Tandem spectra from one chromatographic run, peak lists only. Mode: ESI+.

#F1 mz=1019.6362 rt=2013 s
{"Mz": [265.2543,309.3057,341.3986,353.2268,385.3922,397.3508,485.3818,573.3685,767.6480,975.7504], "rel": [572,648,999,471,547,601,466,440,907,759]}

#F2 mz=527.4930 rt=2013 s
{"Mz": [393.0435,518.2838,519.0362], "rel": [119,176,999]}

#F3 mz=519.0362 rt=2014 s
{"Mz": [133.1259,221.2652,229.7598,243.2938,251.7635,355.9487,384.2179,385.0288,392.9611,503.4874], "rel": [147,247,215,185,279,213,790,396,999,134]}

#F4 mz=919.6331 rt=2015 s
{"Mz": [221.2639,309.3371,329.2613,353.2955,397.3710,441.3495,485.3431,723.5074,831.7341,875.5977], "rel": [441,577,999,536,926,660,421,788,539,725]}

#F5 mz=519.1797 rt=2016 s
{"Mz": [221.2313,243.2805,251.7193,356.0373,378.0823,384.4135,385.4044,392.7788,393.4704,503.4765], "rel": [206,144,195,151,179,999,166,731,251,134]}

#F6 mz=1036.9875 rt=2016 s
{"Mz": [265.2861,309.2807,341.3388,353.2677,385.2779,767.5892,1017.7206,1018.8323,1019.7188,1020.7102], "rel": [45,54,46,46,65,47,180,93,999,493]}

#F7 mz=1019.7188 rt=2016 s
{"Mz": [265.2575,341.4116,353.3542,385.3244,397.3220,441.4729,485.3583,767.5908,931.7665,975.8303], "rel": [452,476,460,778,490,434,440,999,417,423]}

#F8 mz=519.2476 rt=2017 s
{"Mz": [177.1548,221.2480,243.2957,251.7478,355.9584,377.9964,384.4643,392.7910,393.4585,503.4190], "rel": [141,207,143,213,164,144,999,634,249,176]}

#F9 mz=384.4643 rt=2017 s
{"Mz": [89.1139,155.1619,177.1521,195.2326,199.1288,221.2617,243.2703,265.1704,340.1737,362.3787], "rel": [122,111,393,77,367,903,999,169,164,153]}

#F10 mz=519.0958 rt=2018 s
{"Mz": [133.1644,221.2589,243.2906,251.8172,265.2387,356.0034,384.4430,392.7973,497.1308,503.3917], "rel": [138,217,171,214,130,130,999,734,148,131]}

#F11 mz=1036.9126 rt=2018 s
{"Mz": [265.2686,309.3004,341.2537,353.2616,385.4624,767.5002,1017.7696,1018.9930,1019.7899,1020.7068], "rel": [54,67,62,64,54,57,275,214,999,535]}

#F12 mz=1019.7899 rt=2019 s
{"Mz": [221.1737,309.2858,353.2689,385.2928,397.3751,441.3317,485.4228,767.5520,931.7434,975.5034], "rel": [512,581,999,945,531,614,624,641,655,515]}

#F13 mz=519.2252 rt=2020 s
{"Mz": [177.1735,221.2595,229.7820,243.2799,355.8261,377.9870,384.2793,385.0378,392.9847,503.3579], "rel": [160,204,135,135,111,130,757,465,999,182]}

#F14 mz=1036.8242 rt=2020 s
{"Mz": [265.2839,309.3285,353.3851,385.3785,397.3786,767.6287,1017.6926,1018.8867,1019.7369,1020.8303], "rel": [50,64,53,53,55,57,414,272,999,470]}

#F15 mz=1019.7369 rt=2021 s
{"Mz": [221.2349,265.2544,309.3344,353.2552,397.4148,441.3297,485.4040,529.4508,617.4561,767.5950], "rel": [502,703,678,740,517,640,649,673,487,999]}

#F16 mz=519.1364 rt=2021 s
{"Mz": [207.7878,221.1129,229.7663,243.1501,251.7428,265.2594,355.7710,377.8687,384.4657,392.9653], "rel": [120,178,180,119,213,114,118,127,989,999]}

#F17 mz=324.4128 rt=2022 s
{"Mz": [81.2948,113.2821,123.3466,268.2139,296.4371,322.5249], "rel": [207,476,484,482,602,999]}

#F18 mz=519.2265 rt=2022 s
{"Mz": [177.2066,199.2466,221.2297,251.7748,265.3099,355.9945,384.2508,385.0261,392.9466,503.4406], "rel": [144,130,227,216,100,155,786,387,999,205]}

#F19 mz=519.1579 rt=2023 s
{"Mz": [177.2070,199.2474,207.7546,229.7855,243.1412,251.7370,295.7646,355.8893,392.9359,503.3076], "rel": [108,131,128,237,166,219,128,172,999,123]}

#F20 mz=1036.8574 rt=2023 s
{"Mz": [309.1965,353.3537,397.2567,441.2601,485.4282,767.5156,1017.7256,1018.8504,1019.7104,1020.7248], "rel": [69,68,90,67,67,83,716,493,999,535]}

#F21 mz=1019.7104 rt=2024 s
{"Mz": [265.2285,309.2715,353.3912,385.2224,397.4048,441.3158,485.4365,529.4305,767.5215,973.8133], "rel": [769,706,881,908,883,616,857,607,999,549]}

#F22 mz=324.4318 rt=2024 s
{"Mz": [137.2186,169.2613,250.1735,296.3504,322.4607], "rel": [148,72,111,143,999]}

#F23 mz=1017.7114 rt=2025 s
{"Mz": [339.3432,353.2885,383.3853,397.3123,485.3577,529.5024,573.2325,767.5623,929.6288,973.7363], "rel": [640,654,586,448,511,378,367,999,827,564]}

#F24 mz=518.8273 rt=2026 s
{"Mz": [133.0920,177.1425,251.7870,265.1642,295.8280,333.6893,341.2389,355.9939,392.7586,503.4037], "rel": [145,144,279,104,106,103,84,120,999,133]}

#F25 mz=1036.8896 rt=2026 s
{"Mz": [265.1061,309.1671,353.3636,397.2903,529.3821,767.4281,1017.6677,1018.7466,1019.6958,1020.8506], "rel": [67,90,75,71,63,69,953,546,999,491]}

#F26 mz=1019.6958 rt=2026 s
{"Mz": [265.1873,339.3105,397.3278,441.2953,485.3304,573.3751,617.4251,767.5733,929.7671,973.8259], "rel": [707,590,496,559,512,557,500,999,667,671]}

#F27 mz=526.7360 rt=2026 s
{"Mz": [393.0126,510.6915,518.1425,519.1231], "rel": [170,41,999,722]}

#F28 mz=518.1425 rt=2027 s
{"Mz": [177.1965,199.2399,207.7657,221.1467,229.8015,243.1769,295.7638,355.7719,392.9592,503.3362], "rel": [111,111,85,160,146,168,98,90,999,111]}

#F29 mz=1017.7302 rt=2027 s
{"Mz": [265.3161,309.2514,339.4211,353.3939,383.3357,397.2588,485.5076,767.5405,929.6584,973.7641], "rel": [567,902,704,578,686,536,786,974,761,999]}

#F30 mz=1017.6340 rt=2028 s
{"Mz": [353.2970,383.3685,397.3365,441.3582,485.4285,529.4055,679.6907,705.4307,767.4804,974.6211], "rel": [445,498,325,376,365,316,380,317,999,401]}

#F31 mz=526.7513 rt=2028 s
{"Mz": [392.9722,510.5849,518.1431,519.0785], "rel": [146,35,999,496]}

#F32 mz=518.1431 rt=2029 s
{"Mz": [177.1359,221.1701,229.7784,243.2433,273.8192,376.8890,384.3462,385.0491,392.9687,503.4318], "rel": [86,190,174,150,83,83,798,250,999,89]}

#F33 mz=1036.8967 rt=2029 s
{"Mz": [265.2621,309.3154,353.3300,397.2885,441.2695,767.6022,1017.7349,1018.6982,1019.6948,1020.8203], "rel": [50,80,61,47,47,58,999,461,619,236]}

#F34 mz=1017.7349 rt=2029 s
{"Mz": [265.2308,309.1712,339.3264,383.3379,573.6087,617.1821,767.6575,929.7745,973.9156,974.8104], "rel": [518,690,807,999,538,395,941,845,611,430]}

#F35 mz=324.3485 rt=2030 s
{"Mz": [165.3005,167.0474,179.3408,268.0986,297.3936,322.4212], "rel": [150,141,192,99,234,999]}

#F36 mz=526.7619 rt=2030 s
{"Mz": [392.9692,518.1133,519.1011], "rel": [134,999,420]}

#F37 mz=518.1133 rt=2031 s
{"Mz": [133.0383,177.1536,221.2682,229.7441,243.2532,265.1910,273.8026,385.4179,392.8893,503.3929], "rel": [91,72,175,156,152,67,78,84,999,106]}

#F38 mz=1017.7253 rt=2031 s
{"Mz": [265.1735,309.2166,339.3280,353.1986,397.3149,485.3871,573.5334,767.6078,929.7783,973.6899], "rel": [834,876,863,784,760,655,897,900,999,973]}

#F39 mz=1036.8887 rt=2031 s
{"Mz": [265.2482,309.2483,353.3629,397.2251,485.3082,767.5123,1017.6497,1018.6682,1019.7407,1020.8498], "rel": [47,46,49,45,43,55,999,534,449,184]}

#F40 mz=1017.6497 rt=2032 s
{"Mz": [265.0922,339.3757,353.1245,383.3140,397.2696,441.3703,573.3531,767.4841,929.6226,973.5569], "rel": [605,704,883,636,945,632,747,999,659,906]}

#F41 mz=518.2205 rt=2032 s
{"Mz": [133.1608,177.1537,221.2468,229.7447,251.7722,273.9853,376.9857,384.3004,385.0962,392.9897], "rel": [115,107,207,151,220,110,88,853,413,999]}

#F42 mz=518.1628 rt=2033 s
{"Mz": [177.1067,221.2673,251.7686,265.1155,295.7476,376.9944,384.3924,392.7356,393.4230,503.4765], "rel": [104,168,280,81,95,93,999,876,320,84]}

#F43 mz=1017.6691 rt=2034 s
{"Mz": [265.2304,309.2584,339.2344,353.3135,441.2368,529.4585,665.7498,767.5701,929.7742,973.7922], "rel": [407,917,624,583,413,344,385,999,563,650]}

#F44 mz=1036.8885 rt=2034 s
{"Mz": [265.2250,309.1781,339.3568,353.3643,383.2525,441.2831,1017.6454,1018.6273,1019.7064,1020.7750], "rel": [45,47,49,39,43,42,999,494,388,137]}

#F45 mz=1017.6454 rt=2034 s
{"Mz": [265.1826,353.2811,383.3692,441.3256,573.2822,621.5685,647.5314,767.5798,929.6990,973.6560], "rel": [490,630,566,649,424,489,423,999,626,646]}

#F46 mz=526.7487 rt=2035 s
{"Mz": [393.0216,518.1040,519.0809], "rel": [108,999,203]}

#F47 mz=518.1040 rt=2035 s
{"Mz": [199.1787,207.8017,221.1359,243.2242,265.1573,377.0078,384.2758,384.9559,392.9587,503.3014], "rel": [115,128,180,166,81,91,688,210,999,62]}

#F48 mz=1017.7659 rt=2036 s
{"Mz": [309.3092,339.2960,353.2210,397.2654,441.4691,529.4407,753.7122,767.5370,929.8365,973.6494], "rel": [678,577,506,901,463,499,413,999,599,788]}

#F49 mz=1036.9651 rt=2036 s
{"Mz": [265.2006,309.2245,353.3470,383.2725,441.4007,485.2496,1017.6884,1018.7512,1019.7414,1020.7935], "rel": [44,56,37,38,42,41,999,520,289,115]}

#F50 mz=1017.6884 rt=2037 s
{"Mz": [309.3573,339.2799,353.3481,383.3898,397.2928,441.3070,573.3727,767.4774,929.7053,973.8018], "rel": [566,777,437,513,506,442,480,999,759,593]}

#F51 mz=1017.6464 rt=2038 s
{"Mz": [265.2831,309.3467,339.4202,383.3735,397.3818,441.3779,485.4780,529.4122,767.5953,929.7180], "rel": [477,503,757,644,639,538,548,505,999,999]}

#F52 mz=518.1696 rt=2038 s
{"Mz": [177.2045,199.1136,221.1602,265.2968,273.8304,339.3803,376.7730,384.4366,392.9663,503.4245], "rel": [81,90,155,64,91,81,65,922,999,82]}

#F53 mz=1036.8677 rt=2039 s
{"Mz": [265.2004,309.2129,339.3672,397.3678,485.3416,767.4844,1017.7070,1018.6862,1019.7271,1020.8105], "rel": [53,55,44,44,43,48,999,554,280,85]}

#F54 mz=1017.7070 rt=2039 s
{"Mz": [309.2174,339.3625,353.2720,383.2780,397.1557,441.2649,529.3679,767.6350,929.7300,973.8466], "rel": [417,585,588,476,481,428,496,999,513,804]}

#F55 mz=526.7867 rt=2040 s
{"Mz": [393.0125,517.9279,519.4868], "rel": [133,999,43]}

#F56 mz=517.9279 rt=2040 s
{"Mz": [177.1215,199.1185,207.7755,221.2191,251.8139,273.7885,377.0335,384.4074,392.9207,503.4647], "rel": [115,109,119,206,220,99,83,979,999,87]}

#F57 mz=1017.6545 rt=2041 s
{"Mz": [265.2351,309.3525,339.2854,353.2336,383.2893,485.3760,529.4382,767.5469,929.5087,973.6235], "rel": [614,800,999,847,652,578,542,825,729,656]}

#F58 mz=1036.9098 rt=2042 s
{"Mz": [265.1248,309.1282,339.3589,353.2719,383.2016,767.4379,1017.7436,1018.7146,1019.7412,1020.8195], "rel": [39,47,42,36,37,40,999,567,245,68]}

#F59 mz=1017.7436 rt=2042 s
{"Mz": [265.2182,309.2871,353.3155,383.3495,441.2875,529.3469,661.3859,767.5294,929.6957,973.7343], "rel": [544,912,712,738,593,518,444,999,849,524]}

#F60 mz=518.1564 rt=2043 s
{"Mz": [133.1454,177.2082,199.1658,221.1180,229.7354,243.2043,251.7140,265.2791,384.4192,392.9378], "rel": [78,78,90,176,178,98,197,106,865,999]}

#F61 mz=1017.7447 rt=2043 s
{"Mz": [265.1640,309.2698,339.3511,353.3003,383.1706,397.3148,485.4359,767.5326,929.9493,973.6797], "rel": [929,844,630,597,567,714,731,999,828,875]}

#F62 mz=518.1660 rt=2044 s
{"Mz": [133.0759,177.0765,229.7875,251.8017,265.1498,273.7739,376.7396,385.4347,392.9048,393.9081], "rel": [85,67,139,223,90,92,69,114,999,63]}

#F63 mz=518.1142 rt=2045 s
{"Mz": [132.9975,221.2386,229.7848,243.1923,265.2175,273.7630,295.7584,376.7010,383.4017,392.9683], "rel": [57,138,148,108,54,48,83,58,53,999]}

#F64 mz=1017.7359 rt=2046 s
{"Mz": [339.2623,353.2931,383.4011,397.2996,485.4166,529.4457,573.4623,767.5978,929.6937,973.7537], "rel": [486,608,512,397,385,379,373,813,792,999]}

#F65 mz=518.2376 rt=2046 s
{"Mz": [177.1899,207.8358,221.2352,229.8048,265.1699,376.7173,384.4665,385.4168,392.8997,503.3675], "rel": [110,107,229,186,81,80,949,121,999,72]}

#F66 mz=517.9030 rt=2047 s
{"Mz": [177.1777,221.2079,243.2987,251.7327,273.7751,295.7452,376.8652,384.2276,384.9243,392.9671], "rel": [88,190,140,216,109,110,87,707,239,999]}

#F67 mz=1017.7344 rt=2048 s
{"Mz": [221.2151,265.1430,309.1940,339.4159,353.3092,383.1968,485.3376,767.5052,929.8215,973.6719], "rel": [563,684,837,810,720,680,759,999,683,732]}

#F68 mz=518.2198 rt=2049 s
{"Mz": [133.1166,177.0890,251.8625,265.2295,354.9357,376.7739,384.4342,385.4617,392.7616,393.4688], "rel": [97,77,228,81,80,68,999,162,679,342]}

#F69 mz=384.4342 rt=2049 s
{"Mz": [133.1260,155.1330,177.2263,199.1497,221.2134,221.8978,243.2700,265.3279,338.4129,339.3178], "rel": [495,164,547,653,999,331,575,354,188,280]}

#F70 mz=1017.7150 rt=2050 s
{"Mz": [265.2232,339.3110,353.2877,383.2930,397.3307,485.3611,617.5046,767.5370,929.5149,973.7680], "rel": [761,957,613,622,834,737,754,853,746,999]}

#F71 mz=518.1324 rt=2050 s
{"Mz": [177.1279,199.2402,221.2785,243.1545,251.8087,265.1077,273.8291,376.9167,384.4515,392.9048], "rel": [74,99,192,117,283,68,87,75,871,999]}

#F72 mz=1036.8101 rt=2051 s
{"Mz": [265.1460,309.2424,353.2273,383.2256,441.3956,767.4543,1017.7534,1018.7729,1019.7299,1020.8251], "rel": [39,39,45,39,33,40,999,529,181,33]}

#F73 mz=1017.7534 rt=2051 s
{"Mz": [265.2230,309.3138,339.2469,353.2430,383.3452,441.3872,573.3865,767.5534,929.5225,973.6816], "rel": [703,635,465,330,464,464,337,743,711,999]}

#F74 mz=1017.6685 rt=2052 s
{"Mz": [265.2518,309.2902,339.2356,353.2944,383.3831,397.4261,485.4524,767.5735,929.6655,973.6085], "rel": [488,921,797,490,641,435,520,999,895,734]}

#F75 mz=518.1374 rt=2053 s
{"Mz": [177.1481,199.1558,221.2518,243.2642,251.7520,265.1807,273.8194,376.9502,384.4133,392.9381], "rel": [78,88,137,96,178,56,82,86,807,999]}

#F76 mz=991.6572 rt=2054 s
{"Mz": [265.2896,309.3535,353.3181,357.1695,397.3964,441.3063,661.4211,767.5296,903.6877,947.5727], "rel": [586,569,606,999,546,812,599,941,709,799]}

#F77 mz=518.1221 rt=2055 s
{"Mz": [133.1513,177.2057,229.7499,243.0786,265.1693,273.7692,295.8405,339.2896,392.8868,503.4782], "rel": [106,87,150,120,79,95,81,75,999,75]}

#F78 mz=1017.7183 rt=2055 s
{"Mz": [265.2227,309.3383,339.4156,353.2230,383.3698,397.4623,529.3669,767.5531,929.7715,973.5995], "rel": [999,594,957,653,719,817,555,929,790,764]}

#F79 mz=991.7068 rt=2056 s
{"Mz": [265.2749,309.2170,313.3040,353.3414,357.3292,397.3043,441.2979,767.4534,903.7720,947.7468], "rel": [582,513,674,615,776,672,475,999,585,783]}

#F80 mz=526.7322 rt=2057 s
{"Mz": [393.0537,518.1617,519.1012], "rel": [100,999,116]}

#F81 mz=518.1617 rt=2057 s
{"Mz": [133.1273,177.1803,199.1624,221.1234,273.8107,295.8698,376.7366,384.4571,392.9620,503.4857], "rel": [99,73,82,117,102,89,85,881,999,59]}

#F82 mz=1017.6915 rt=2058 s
{"Mz": [309.2632,339.4016,353.3974,383.3707,397.3223,529.3178,767.5250,797.5176,929.6743,973.5964], "rel": [946,797,828,779,607,739,985,556,582,999]}

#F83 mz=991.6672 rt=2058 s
{"Mz": [265.2471,309.2677,313.3239,353.2529,357.2582,397.3456,485.4729,767.4530,903.6956,947.6889], "rel": [566,459,683,396,999,443,397,703,461,607]}

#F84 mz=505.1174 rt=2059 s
{"Mz": [133.1121,221.1397,251.7271,319.9680,341.9518,363.7303,384.4631,392.8988,461.0127,496.3405], "rel": [137,161,212,164,202,140,999,977,145,168]}

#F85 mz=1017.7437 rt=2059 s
{"Mz": [265.2208,309.2288,339.3641,353.3137,383.3380,397.2559,441.3952,617.4382,767.5723,973.6675], "rel": [499,635,749,383,682,566,528,403,999,666]}

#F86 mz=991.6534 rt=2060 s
{"Mz": [309.1517,313.3763,353.3377,357.2398,397.3682,485.3786,573.5221,767.6432,903.6883,947.7208], "rel": [844,721,799,999,720,601,514,839,985,954]}

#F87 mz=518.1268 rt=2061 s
{"Mz": [199.2170,221.2215,229.7708,243.2806,265.2897,273.7987,384.2848,384.9792,392.7774,393.4357], "rel": [103,246,166,176,110,100,859,290,999,253]}

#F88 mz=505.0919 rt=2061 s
{"Mz": [221.2632,229.8151,251.7828,319.9292,341.9726,357.3346,363.7394,384.4090,392.7536,393.4423], "rel": [177,155,176,176,247,149,167,999,783,230]}

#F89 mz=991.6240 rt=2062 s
{"Mz": [265.1794,309.3583,313.3159,353.3417,357.3984,441.3594,529.4771,767.4946,903.5320,947.6923], "rel": [995,999,979,695,982,827,819,932,773,805]}

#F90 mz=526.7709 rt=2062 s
{"Mz": [393.0793,518.0008,518.6323], "rel": [120,999,455]}

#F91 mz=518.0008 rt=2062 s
{"Mz": [133.1142,177.1133,199.2200,221.2247,251.7826,273.8766,376.8927,384.4426,392.7874,393.4279], "rel": [99,97,110,220,261,100,114,999,881,308]}

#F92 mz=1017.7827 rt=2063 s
{"Mz": [309.1636,339.4118,353.2833,383.2722,397.3483,441.4077,529.4064,767.4440,929.8782,973.6861], "rel": [401,490,399,594,439,485,450,999,400,712]}

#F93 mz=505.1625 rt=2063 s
{"Mz": [243.3010,251.7747,313.2664,319.7694,341.9495,363.8043,384.2743,384.9585,392.9135,496.5705], "rel": [165,244,128,166,237,174,855,325,999,165]}

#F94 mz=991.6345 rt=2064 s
{"Mz": [265.0767,309.2289,313.3872,353.3277,357.3430,397.3445,441.2260,767.4533,903.6426,947.7459], "rel": [648,673,775,716,883,610,604,999,533,771]}

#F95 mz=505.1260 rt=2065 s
{"Mz": [133.1585,177.1377,221.1610,319.8609,341.7223,357.2843,363.7111,385.7043,393.0023,461.1325], "rel": [160,135,210,122,182,139,142,118,999,146]}

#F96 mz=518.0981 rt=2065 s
{"Mz": [133.1690,177.1843,199.1291,221.2105,243.2900,251.7152,265.2567,376.7954,384.4553,392.9347], "rel": [79,84,90,166,98,234,74,74,999,924]}

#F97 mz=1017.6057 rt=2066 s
{"Mz": [265.3016,309.3777,339.3612,353.3080,383.3115,397.4449,441.2949,767.6199,929.7263,973.6081], "rel": [692,775,501,495,642,484,431,999,763,515]}

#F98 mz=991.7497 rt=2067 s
{"Mz": [265.2365,309.2738,313.3453,353.2772,357.3430,397.3369,441.3664,767.5181,903.6866,947.5762], "rel": [336,469,461,483,999,386,354,742,364,414]}

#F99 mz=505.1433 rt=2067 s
{"Mz": [221.2216,251.7953,319.8893,341.9301,363.9190,384.2693,384.9784,392.9353,483.1285,496.5650], "rel": [179,164,135,208,183,738,366,999,125,193]}

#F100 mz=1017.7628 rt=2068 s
{"Mz": [309.2440,353.3937,383.1978,397.3358,441.3625,485.3552,529.3589,573.5002,767.5141,973.7352], "rel": [638,539,375,345,409,418,293,346,999,477]}

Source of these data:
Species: Natrarchaeobius haloalkaliphilus
Acquired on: LTQ XL
Material: archaeal biomass lipid extract
Setting: hypersaline lake isolate
Dataset: Lipidome of archaea From Hypersaline Lakes2
MassIVE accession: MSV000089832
